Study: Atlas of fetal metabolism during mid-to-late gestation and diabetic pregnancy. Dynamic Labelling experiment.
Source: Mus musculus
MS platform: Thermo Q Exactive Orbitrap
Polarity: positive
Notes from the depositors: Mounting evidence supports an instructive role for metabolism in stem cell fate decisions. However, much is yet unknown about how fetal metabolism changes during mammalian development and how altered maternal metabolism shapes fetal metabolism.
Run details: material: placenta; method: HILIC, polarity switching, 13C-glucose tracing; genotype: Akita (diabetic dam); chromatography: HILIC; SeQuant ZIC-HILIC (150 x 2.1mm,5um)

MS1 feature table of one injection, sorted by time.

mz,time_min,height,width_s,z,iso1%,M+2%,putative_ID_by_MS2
147.116,1.75,3.5e5,15,-,-,-,
179.142,1.75,3.2e5,15,-,-,-,
191.179,1.75,3.2e5,15,-,-,-,
296.294,1.75,3.2e5,15,-,-,-,
125.096,1.75,3.1e5,15,-,-,-,
133.101,1.75,3.0e5,15,-,-,-,
97.100,1.75,2.9e5,17,-,-,-,
81.070,1.75,2.9e5,14,-,-,-,
205.194,1.75,2.7e5,8,-,-,-,
766.571,1.75,2.6e5,15,-,-,-,
700.570,1.75,2.6e5,18,-,-,-,
830.565,1.75,2.5e5,15,-,-,-,
189.163,1.75,2.3e5,15,-,-,-,
97.065,1.75,2.2e5,15,-,-,-,
340.356,1.75,2.1e5,18,-,-,-,
111.117,1.75,2.0e5,15,-,-,-,
264.268,1.75,1.9e5,11,-,-,-,
165.127,1.75,1.9e5,15,-,-,-,
153.090,1.75,1.6e5,18,-,-,-,
282.278,1.80,7.8e8,15,1,20,2,
280.263,1.80,1.4e8,11,1,19,4,
256.263,1.80,5.9e7,11,1,17,1,
561.533,1.80,3.3e7,11,1,40,-,
284.293,1.80,3.1e7,15,1,20,2,
263.236,1.80,2.2e7,11,1,20,-,C18H31O+
537.533,1.80,1.9e7,11,1,36,6,C34H69N2O2+
245.226,1.80,5.5e6,15,1,18,-,
278.247,1.80,4.2e6,11,1,20,23,
198.185,1.80,2.7e6,15,1,10,-,
296.257,1.80,2.5e6,11,1,21,-,
535.518,1.80,2.4e6,11,1,21,-,
559.518,1.80,2.4e6,11,1,42,-,
758.566,1.80,2.4e6,17,1,48,-,PC 34:2; C42H80NO8P [M+H]+
302.244,1.80,2.3e6,15,1,17,-,
212.200,1.80,2.0e6,15,1,12,-,
226.216,1.80,1.9e6,15,1,17,-,
810.597,1.80,1.6e6,23,1,46,17,PC 38:4; C46H84NO8P [M+H]+
70.569,1.80,1.6e6,15,-,-,-,
142.122,1.80,1.5e6,15,-,-,-,
320.254,1.80,1.4e6,11,-,-,-,
509.502,1.80,1.3e6,8,1,32,-,
760.581,1.80,1.3e6,20,1,42,12,
786.598,1.80,1.3e6,20,1,32,22,
240.231,1.80,1.1e6,15,-,-,-,
114.091,1.80,1.1e6,15,-,-,-,
135.116,1.80,1.1e6,15,-,-,-,
294.241,1.80,1.0e6,11,-,-,-,
283.298,1.80,1.0e6,18,-,-,-,
297.289,1.80,9.8e5,11,-,-,-,
387.179,1.80,9.4e5,8,1,30,-,
163.148,1.80,8.5e5,11,-,-,-,
210.185,1.80,8.1e5,11,-,-,-,
318.239,1.80,8.0e5,11,-,-,-,
734.567,1.80,7.7e5,20,1,50,-,
224.200,1.80,7.1e5,11,-,-,-,
71.085,1.80,7.0e5,11,-,-,-,
177.163,1.80,6.9e5,11,-,-,-,
261.221,1.80,6.1e5,11,-,-,-,
153.127,1.80,5.7e5,11,-,-,-,
123.117,1.80,5.6e5,11,-,-,-,
72.044,1.80,5.1e5,11,-,-,-,
254.247,1.80,5.0e5,15,-,-,-,
182.153,1.80,4.6e5,11,-,-,-,
105.070,1.80,4.6e5,11,-,-,-,
834.598,1.80,4.6e5,21,1,56,29,
167.143,1.80,4.5e5,15,-,-,-,
111.080,1.80,4.3e5,15,-,-,-,
100.076,1.80,4.0e5,15,-,-,-,
482.322,1.80,3.9e5,11,-,-,-,
151.148,1.80,3.9e5,15,-,-,-,
438.296,1.80,3.6e5,8,-,-,-,
276.231,1.80,3.5e5,18,-,-,-,
70.820,1.80,3.5e5,11,-,-,-,
168.138,1.80,3.2e5,11,-,-,-,
195.174,1.80,3.2e5,15,-,-,-,
161.132,1.80,3.2e5,15,-,-,-,
70.065,1.80,3.0e5,11,-,-,-,
193.158,1.80,3.0e5,11,-,-,-,
308.294,1.80,2.6e5,14,-,-,-,
325.320,1.80,2.5e5,14,-,-,-,
81.069,1.80,2.4e5,15,-,-,-,
79.022,1.80,2.4e5,57,-,-,-,
238.216,1.80,2.2e5,11,-,-,-,
207.174,1.80,2.1e5,15,-,-,-,
119.085,1.80,2.1e5,18,-,-,-,
154.122,1.80,2.1e5,11,-,-,-,
85.100,1.80,2.0e5,11,-,-,-,
268.262,1.80,1.9e5,14,-,-,-,
170.117,1.80,1.9e5,11,-,-,-,
137.095,1.80,1.4e5,18,-,-,-,
86.059,1.80,1.4e5,21,-,-,-,
151.111,1.80,1.2e5,17,-,-,-,
228.231,1.85,4.9e6,11,1,17,-,C14H29NO [M+H]+
200.200,1.85,3.5e6,11,-,-,-,
703.572,1.85,2.3e6,14,1,51,-,
701.556,1.85,6.1e5,14,-,-,-,
401.158,1.85,3.1e5,9,-,-,-,
454.291,1.85,3.1e5,9,-,-,-,
832.579,1.85,2.1e5,23,1,39,-,
756.550,1.85,2.0e5,23,-,-,-,
292.226,1.85,2.0e5,18,-,-,-,
119.049,1.85,1.8e5,18,-,-,-,
316.284,1.85,1.8e5,9,-,-,-,
123.080,1.85,1.6e5,23,-,-,-,
86.951,1.85,1.1e5,20,-,-,-,
768.586,1.85,8.1e4,17,-,-,-,
163.132,1.89,1.3e6,9,-,-,-,
428.372,1.89,6.1e5,9,-,-,-,
568.338,1.89,5.8e5,9,-,-,-,
426.356,1.89,5.3e5,9,-,-,-,
448.341,1.89,5.2e5,9,-,-,-,
424.341,1.89,3.0e5,9,-,-,-,
212.164,1.89,2.2e5,9,-,-,-,
496.338,1.94,2.2e7,12,1,27,-,LPC 16:0; C24H50NO7P [M+H]+
524.369,1.94,1.1e7,12,1,28,5,LPC 18:0; C26H54NO7P [M+H]+
518.320,1.94,2.2e6,9,-,-,-,LPC 16:0; C24H50NO7P [M+Na]+
520.338,1.94,2.1e6,12,-,-,-,
544.338,1.94,1.7e6,12,1,32,-,
522.354,1.94,1.6e6,12,-,-,-,
400.341,1.94,1.5e6,12,1,27,-,
546.351,1.94,1.2e6,12,1,32,-,
155.106,1.94,7.8e5,13,-,-,-,
372.310,1.94,7.1e5,9,-,-,-,
104.107,1.94,4.3e5,15,-,-,-,
482.359,1.94,2.7e5,9,-,-,-,
804.548,1.94,1.7e5,27,1,50,-,
180.101,1.94,1.6e5,9,-,-,-,
184.073,1.94,1.5e5,9,-,-,-,
789.616,1.94,1.2e5,9,-,-,-,
647.456,1.94,1.1e5,16,-,-,-,
169.086,1.94,8.1e4,9,-,-,-,
172.133,1.99,1.6e6,13,-,-,-,
217.154,1.99,4.7e5,13,-,-,-,
158.117,1.99,2.4e5,10,-,-,-,
204.122,1.99,1.6e5,10,-,-,-,
345.204,1.99,1.3e5,13,-,-,-,
237.123,1.99,1.3e5,10,-,-,-,
166.086,1.99,1.2e5,10,-,-,-,
203.138,2.04,1.5e6,13,-,-,-,
99.055,2.04,2.7e5,13,-,-,-,
86.097,2.04,2.2e5,25,-,-,-,
239.138,2.04,1.8e5,16,-,-,-,
233.149,2.04,1.3e5,10,-,-,-,
186.112,2.04,7.5e4,16,-,-,-,
234.076,2.10,9.9e5,25,1,7,4,
171.112,2.10,7.3e5,56,1,8,-,C8H15N2O2+
201.159,2.10,3.0e5,10,-,-,-,
148.042,2.10,2.2e5,20,-,-,-,
184.133,2.10,1.9e5,13,-,-,-,
300.288,2.10,1.6e5,22,-,-,-,
170.117,2.10,1.5e5,13,-,-,-,
144.065,2.10,1.4e5,13,-,-,-,
219.133,2.10,1.4e5,10,-,-,-,
118.086,2.10,1.3e5,143,-,-,-,C5H12NO2+
189.123,2.10,1.1e5,10,-,-,-,
212.094,2.15,5.9e6,35,1,7,4,C7H18NO4S+
128.953,2.15,6.5e5,104,-,-,-,
114.091,2.15,4.2e5,16,1,7,-,
194.084,2.15,1.6e5,39,-,-,-,
104.071,2.15,1.6e5,49,-,-,-,C4H10NO2+
234.917,2.15,1.3e5,20,-,-,-,
250.050,2.15,1.1e5,22,-,-,-,
274.909,2.15,1.1e5,16,-,-,-,
258.169,2.20,1.1e5,53,1,13,-,
181.025,2.26,2.5e5,16,-,-,-,
302.195,2.26,8.4e4,60,1,15,-,CAR 8:1;O; C15H27NO5 [M+H]+
298.095,2.42,2.9e5,24,1,12,4,5'-methylthioadenosine; C11H15N5O3S [M+H]+
134.027,2.59,1.4e5,13,-,-,-,
123.055,2.65,3.5e7,17,1,7,-,
124.052,2.65,2.9e5,17,1,7,-,
114.091,2.65,1.6e5,51,-,-,-,
95.086,2.76,8.5e4,34,-,-,-,C7H11+
153.065,2.82,7.5e5,24,1,8,-,C7H8N2O2 [M+H]+
168.065,2.88,7.7e4,24,1,9,-,C8H10NO3+
246.169,2.93,5.3e5,47,1,12,1,
134.027,2.93,3.3e5,28,1,4,-,
134.060,2.93,1.1e5,13,-,-,-,
191.048,2.99,2.0e5,44,1,6,4,C6H11N2O3S+
142.086,2.99,7.8e4,27,1,7,-,
220.117,3.04,9.1e5,27,1,10,1,pantothenic acid; C9H17NO5 [M+H]+
240.101,3.16,3.3e5,30,1,16,40,
202.179,3.16,8.1e4,21,1,10,-,
232.154,3.27,6.7e5,37,1,12,7,C11H22NO4+
95.086,3.27,7.8e4,31,-,-,-,
268.103,3.44,1.3e6,27,1,11,1,
114.055,3.44,1.3e5,44,1,7,3,
141.065,3.44,1.3e5,47,1,8,-,C6H9N2O2+
276.179,3.50,3.9e5,47,1,13,2,CAR 6:0;O; C13H25NO5 [M+H]+
104.071,3.56,9.6e4,43,-,-,-,C4H10NO2+
136.061,3.67,3.4e5,24,1,5,-,
204.043,3.78,1.9e5,30,1,5,-,
120.081,3.83,1.6e7,13,1,8,-,C8H10N+
166.086,3.83,1.3e7,13,1,10,-,C9H11NO2 [M+H]+
114.066,3.83,2.0e6,23,1,4,-,
210.049,3.83,3.4e5,13,-,-,-,
149.059,3.83,2.9e5,13,-,-,-,
118.065,3.83,2.3e5,13,-,-,-,
193.094,3.83,1.4e5,13,-,-,-,
190.086,3.83,1.0e5,13,-,-,-,
228.097,3.83,9.3e4,26,1,10,-,
95.086,3.83,8.2e4,207,-,-,-,C7H11+
218.138,3.88,2.2e6,37,1,20,4,
166.072,3.88,1.9e5,23,1,7,-,
219.097,3.88,9.9e4,30,1,14,7,
158.117,3.94,9.3e6,29,1,9,-,
241.154,4.00,1.0e5,62,1,14,-,
138.054,4.00,9.5e4,26,1,10,-,
318.190,4.00,7.8e4,43,1,16,-,
79.022,4.05,1.0e5,87,-,-,-,
255.090,4.11,8.4e5,26,1,10,4,
86.097,4.11,7.1e5,13,-,-,-,
84.045,4.11,2.2e5,13,1,7,-,
137.045,4.16,1.0e7,20,1,6,-,
159.027,4.16,1.0e6,23,1,5,-,
138.042,4.16,1.5e5,20,-,-,-,
162.075,4.21,8.1e6,17,1,7,1,
130.050,4.21,1.7e6,17,1,7,2,
116.071,4.21,1.3e6,17,1,5,-,C5H10NO2+
145.049,4.21,6.3e5,20,1,6,-,
209.091,4.21,4.6e5,17,1,10,-,Kynurenine; C10H12N2O3 [M+H]+
175.001,4.21,4.1e5,26,1,5,7,
192.065,4.21,2.8e5,17,1,12,-,C10H10NO3+
200.128,4.21,1.3e5,30,1,13,-,
206.039,4.21,1.1e5,17,-,-,-,
184.057,4.21,1.1e5,17,-,-,-,
112.051,4.27,2.6e5,20,-,-,-,
178.086,4.27,1.5e5,27,1,11,-,
136.075,4.27,8.9e4,17,-,-,-,
132.102,4.33,6.7e6,23,1,7,-,
86.097,4.33,2.9e6,26,1,6,-,
144.107,4.33,1.2e5,20,-,-,-,
176.065,4.33,1.2e5,23,-,-,-,
144.101,4.38,2.0e7,26,1,0,-,
262.164,4.38,1.6e6,33,1,13,1,CAR 5:0;O; C12H23NO5 [M+H]+
217.067,4.38,2.1e5,20,-,-,-,
88.076,4.38,8.4e4,23,-,-,-,
145.099,4.38,8.1e4,20,-,-,-,
145.105,4.44,1.5e6,26,1,3,-,
250.050,4.44,3.8e5,26,1,7,7,
205.120,4.44,1.6e5,10,-,-,-,
76.076,4.44,9.0e4,23,-,-,-,
186.112,4.49,3.2e5,16,-,-,-,
85.029,4.49,2.0e5,28,-,-,-,
204.109,4.49,1.7e5,22,-,-,-,
204.122,4.54,6.7e7,25,1,11,13,C9H18NO4+
307.042,4.54,2.0e6,13,1,10,7,
150.058,4.54,2.0e6,16,1,7,5,
133.031,4.54,9.8e5,16,-,-,-,
291.069,4.54,7.1e5,16,1,10,-,
104.053,4.54,4.6e5,16,-,-,-,
85.028,4.54,1.5e5,25,-,-,-,
87.100,4.54,7.9e4,12,-,-,-,
269.087,4.60,2.3e5,22,-,-,-,
119.092,4.60,2.2e5,19,-,-,-,
261.180,4.60,1.3e5,16,-,-,-,
137.045,4.65,3.9e6,22,1,5,-,
118.075,4.65,2.2e5,28,-,-,-,
321.200,4.70,1.3e6,19,1,16,12,C14H29N2O6+
118.094,4.70,4.2e5,28,-,-,-,
118.066,4.70,1.1e5,28,-,-,-,
303.190,4.70,1.0e5,12,-,-,-,
257.146,4.75,3.8e6,25,1,11,-,C10H22N2NaO4+
118.090,4.75,2.7e6,28,1,6,75,
188.070,4.75,1.5e6,15,1,10,-,
140.068,4.75,1.4e6,21,-,-,-,
118.092,4.75,1.1e6,28,1,15,9,
118.080,4.75,1.1e6,28,1,10,9,
205.096,4.75,7.1e5,15,-,-,-,
236.161,4.75,1.9e5,21,-,-,-,
118.086,4.80,4.7e8,28,1,0,-,
235.164,4.80,3.0e7,21,1,10,1,
119.089,4.80,2.6e7,28,1,7,1,
273.120,4.80,1.7e6,21,1,10,7,
491.303,4.80,4.8e5,15,-,-,-,
374.224,4.80,2.0e5,15,-,-,-,
352.242,4.80,1.2e5,18,-,-,-,
507.276,4.80,1.1e5,12,-,-,-,
118.083,4.86,3.2e6,18,1,3,3,
118.082,4.86,3.2e6,25,1,4,3,
156.041,4.86,2.0e6,25,1,6,6,
119.083,4.86,1.8e6,28,1,5,-,
118.072,4.86,4.0e5,21,-,-,-,
118.093,4.90,6.5e5,31,-,-,-,
118.101,4.90,3.6e5,21,-,-,-,
118.068,4.90,2.0e5,31,-,-,-,
118.070,4.90,1.6e5,28,-,-,-,
79.022,4.90,1.5e5,94,-,-,-,
118.103,4.90,1.4e5,22,-,-,-,
218.138,4.90,8.9e4,28,-,-,-,
248.148,5.00,3.1e6,18,1,12,3,CAR 4:0;O; C11H21NO5 [M+H]+
144.927,5.00,3.2e5,44,-,-,-,
138.054,5.11,2.6e6,19,1,8,-,C7H8NO2+
104.071,5.11,2.2e5,10,-,-,-,
166.086,5.16,6.8e5,26,1,9,-,
88.076,5.16,8.0e4,17,-,-,-,
170.092,5.22,2.0e6,20,1,7,1,C7H12N3O2+
72.081,5.22,8.4e5,13,1,8,-,
115.050,5.22,6.6e5,20,1,4,-,
133.060,5.22,4.4e5,20,1,5,-,
124.087,5.22,3.2e5,20,1,5,-,C6H10N3+
212.094,5.28,4.8e6,53,1,7,5,C7H18NO4S+
72.081,5.28,1.1e6,17,1,6,-,
104.071,5.28,5.9e5,17,1,5,-,
112.051,5.28,2.1e5,17,1,4,3,
282.047,5.28,9.5e4,17,1,9,8,
194.084,5.28,9.2e4,56,1,10,-,
130.086,5.33,2.1e5,10,-,-,-,
148.096,5.33,1.2e5,30,1,7,-,
188.127,5.39,1.5e5,24,1,9,-,C9H18NO3+
88.076,5.39,7.8e4,59,-,-,-,
160.901,5.44,4.4e5,43,-,-,-,
152.056,5.44,1.6e5,23,-,-,-,
190.012,5.44,1.1e5,20,-,-,-,
130.086,5.50,7.4e5,17,1,8,-,
176.875,5.50,4.6e5,24,-,-,-,
94.930,5.50,3.7e5,20,-,-,-,
216.122,5.50,1.1e5,30,1,10,-,C10H18NO4+
178.873,5.50,9.4e4,24,-,-,-,
182.081,5.56,2.0e6,13,1,10,-,
136.075,5.56,1.0e6,13,1,9,-,C8H10NO+
165.054,5.56,9.5e5,13,1,10,-,
123.044,5.56,3.9e5,13,1,7,-,
176.127,5.56,3.7e5,23,1,7,-,
166.072,5.56,2.8e5,17,1,7,-,
119.049,5.56,2.5e5,13,1,7,-,
147.044,5.56,1.6e5,10,1,8,-,C9H7O2+
234.133,5.56,1.4e5,20,1,12,3,
203.138,5.56,8.6e4,26,1,8,-,
70.066,5.61,1.6e5,10,-,-,-,
166.053,5.61,9.8e4,17,-,-,-,
160.096,5.67,6.1e5,17,-,-,-,
113.116,5.67,2.5e5,16,-,-,-,
189.123,5.67,1.2e5,16,-,-,-,
192.122,5.67,8.4e4,23,1,10,-,
112.896,5.72,1.8e6,16,-,-,-,
114.893,5.72,5.9e5,16,-,-,-,
224.112,5.72,2.2e5,20,1,10,-,C8H18NO6+
284.098,5.72,1.5e5,16,1,10,-,C10H14N5O5+
96.922,5.72,1.3e5,10,-,-,-,
116.891,5.72,9.7e4,16,-,-,-,
147.022,5.72,8.0e4,13,-,-,-,
116.070,5.77,2.9e7,20,1,0,1,
117.074,5.77,1.8e6,20,1,15,2,
322.053,5.77,1.7e5,20,1,11,7,
247.057,5.77,8.4e4,16,-,-,-,
160.096,5.83,1.1e6,16,1,7,-,
146.081,5.83,5.3e5,13,-,-,-,C6H12NO3+
96.928,5.83,1.8e5,10,-,-,-,
143.081,5.89,1.9e5,10,-,-,-,
259.091,5.89,1.1e5,13,-,-,-,
100.076,5.89,8.9e4,13,-,-,-,
152.070,5.94,8.2e4,16,-,-,-,
175.107,5.99,5.9e5,10,-,-,-,
190.143,5.99,4.0e5,16,-,-,-,C9H20NO3+
162.898,5.99,2.7e5,28,-,-,-,
174.148,5.99,2.6e5,13,-,-,-,
144.927,5.99,2.1e5,28,-,-,-,
78.956,5.99,9.5e4,32,-,-,-,
232.841,6.05,2.0e5,28,-,-,-,
252.107,6.05,1.4e5,12,-,-,-,
162.104,6.10,3.4e6,15,-,-,-,
162.101,6.10,9.9e5,19,-,-,-,
162.099,6.10,7.0e5,19,-,-,-,
298.812,6.10,1.8e5,25,-,-,-,
282.117,6.10,1.4e5,16,-,-,-,
216.867,6.10,1.3e5,19,-,-,-,
320.073,6.10,1.0e5,9,-,-,-,
162.112,6.15,5.7e8,22,1,8,1,C7H16NO3+
176.875,6.15,6.0e6,28,-,-,-,
163.109,6.15,2.2e6,22,1,6,-,
160.901,6.15,1.9e6,28,-,-,-,
178.873,6.15,1.3e6,25,-,-,-,
102.091,6.15,8.5e5,22,-,-,-,C5H12NO+
314.786,6.15,2.1e5,22,-,-,-,
85.027,6.15,8.8e4,19,-,-,-,
162.105,6.20,3.4e6,25,-,-,-,
162.106,6.20,3.2e6,22,-,-,-,
120.065,6.20,1.2e6,9,-,-,-,C4H10NO3+
323.216,6.20,1.0e6,15,1,13,-,C14H31N2O6+
321.237,6.20,8.7e5,12,1,14,-,
162.123,6.20,7.7e5,22,-,-,-,
348.068,6.20,7.5e5,12,-,-,-,
160.138,6.20,6.7e5,18,-,-,-,
274.091,6.20,6.4e5,15,-,-,-,C11H16NO7+
310.112,6.20,6.1e5,15,-,-,-,C11H20NO9+
103.039,6.20,5.0e5,22,-,-,-,
200.068,6.20,4.6e5,15,-,-,-,
292.101,6.20,4.2e5,15,-,-,-,
386.023,6.20,3.1e5,12,-,-,-,
160.133,6.25,1.5e8,21,1,0,-,
161.136,6.25,1.3e7,21,1,2,-,
146.117,6.25,9.8e6,18,1,7,-,C7H16NO2+
195.976,6.25,4.7e5,9,-,-,-,
101.060,6.25,2.6e5,21,-,-,-,
333.085,6.25,1.7e5,15,-,-,-,
162.082,6.25,1.7e5,22,-,-,-,
85.026,6.25,7.6e4,15,-,-,-,
102.055,6.30,1.2e6,12,-,-,-,
74.060,6.30,5.7e5,12,-,-,-,
126.022,6.35,3.9e7,12,1,2,3,
